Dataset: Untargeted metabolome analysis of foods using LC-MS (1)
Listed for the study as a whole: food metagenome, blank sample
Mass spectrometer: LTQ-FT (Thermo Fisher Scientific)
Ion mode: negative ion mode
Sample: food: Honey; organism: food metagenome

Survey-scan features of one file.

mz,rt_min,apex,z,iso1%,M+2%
365.194,53.23,7.1e3,1,24,-
493.296,53.27,1.1e4,1,29,-
287.054,53.31,2.0e4,1,18,-
613.805,53.31,7.4e3,-,-,-
533.254,53.35,1.8e4,1,24,-
225.060,53.39,2.5e4,-,-,-
690.514,53.39,6.0e3,-,-,-
452.167,53.44,1.6e4,1,26,-
179.055,53.48,2.2e4,1,6,-
598.248,53.57,1.8e4,1,36,10
179.055,53.83,2.0e4,-,-,-
317.064,53.83,8.6e3,1,18,-
613.836,53.87,7.6e3,-,-,-
529.244,53.91,1.2e4,1,26,-
357.095,53.91,8.5e3,1,34,-
349.184,53.94,1.7e4,1,20,-
225.060,53.98,2.3e4,-,-,-
613.835,53.98,1.1e4,-,-,-
789.211,53.98,7.7e3,-,-,-
552.457,53.98,6.1e3,-,-,-
367.102,54.01,6.2e3,-,-,-
541.207,54.05,1.1e4,1,19,-
1381.041,54.05,6.2e3,-,-,-
453.117,54.09,3.0e4,1,22,17
449.271,54.09,2.6e4,1,19,-
379.158,54.09,2.3e4,1,16,-
690.561,54.09,1.2e4,-,-,-
423.156,54.09,9.5e3,1,27,-
485.176,54.09,7.8e3,-,-,-
552.450,54.09,7.3e3,-,-,-
452.109,54.09,6.4e3,1,12,-
394.613,54.09,6.0e3,-,-,-
437.145,54.13,1.9e4,-,-,-
665.235,54.13,7.2e3,1,43,-
199.096,54.18,4.4e4,-,-,-
155.107,54.18,1.7e4,1,8,-
690.547,54.22,1.1e4,-,-,-
613.822,54.22,1.0e4,-,-,-
789.192,54.22,8.6e3,-,-,-
552.442,54.22,6.4e3,-,-,-
199.097,54.26,2.4e4,-,-,-
613.844,54.37,6.6e3,-,-,-
690.573,54.37,6.5e3,-,-,-
690.546,54.50,7.1e3,-,-,-
613.821,54.50,7.0e3,-,-,-
225.060,54.54,2.3e4,-,-,-
351.090,54.63,6.7e3,-,-,-
179.055,54.67,2.0e4,-,-,-
452.167,54.67,1.9e4,1,24,-
370.104,54.67,1.2e4,-,-,-
561.206,54.67,8.5e3,1,34,-
408.178,54.67,7.8e3,1,30,-
1022.404,54.72,1.1e4,1,53,18
976.402,54.72,7.8e3,1,62,14
613.783,54.80,7.0e3,-,-,-
690.502,54.80,6.9e3,-,-,-
545.254,54.93,4.5e4,1,25,4
263.127,54.93,1.4e4,-,-,-
598.248,55.01,1.4e4,1,32,-
690.539,55.05,7.1e3,-,-,-
613.818,55.05,6.4e3,-,-,-
219.138,55.10,7.7e3,-,-,-
690.510,55.18,1.0e4,-,-,-
613.790,55.18,1.0e4,-,-,-
789.159,55.18,7.8e3,-,-,-
527.259,55.22,3.9e4,1,37,-
309.132,55.22,2.2e4,1,18,-
605.237,55.22,8.0e3,1,44,-
690.523,55.26,1.1e4,-,-,-
613.799,55.26,1.1e4,-,-,-
552.421,55.26,6.9e3,-,-,-
351.090,55.34,6.8e3,1,20,-
789.142,55.34,6.8e3,-,-,-
341.106,55.38,7.3e3,-,-,-
693.171,55.42,7.0e3,1,39,-
553.201,55.54,7.0e3,1,39,-
179.055,55.58,1.5e4,-,-,-
875.411,55.58,1.3e4,1,52,15
179.055,55.63,1.9e4,-,-,-
847.410,55.63,9.9e3,1,45,28
201.112,55.67,2.9e4,-,-,-
874.426,55.67,6.1e3,-,-,-
811.434,55.71,7.8e3,1,52,-
613.808,55.75,9.6e3,-,-,-
690.531,55.75,9.5e3,-,-,-
789.174,55.75,6.9e3,-,-,-
381.173,55.79,1.0e4,1,20,-
613.818,55.79,6.8e3,-,-,-
411.181,55.83,3.5e4,1,20,-
457.148,55.83,1.4e4,1,22,19
225.060,55.83,1.3e4,-,-,-
441.176,55.83,9.6e3,1,25,-
591.240,55.83,9.6e3,1,29,-
183.101,55.83,6.8e3,-,-,-
690.543,55.91,7.6e3,-,-,-
333.132,55.96,2.6e4,1,18,-
690.554,55.96,8.2e3,-,-,-
613.830,55.96,8.0e3,-,-,-
370.104,56.08,1.2e4,-,-,-
645.247,56.12,7.0e3,1,42,-
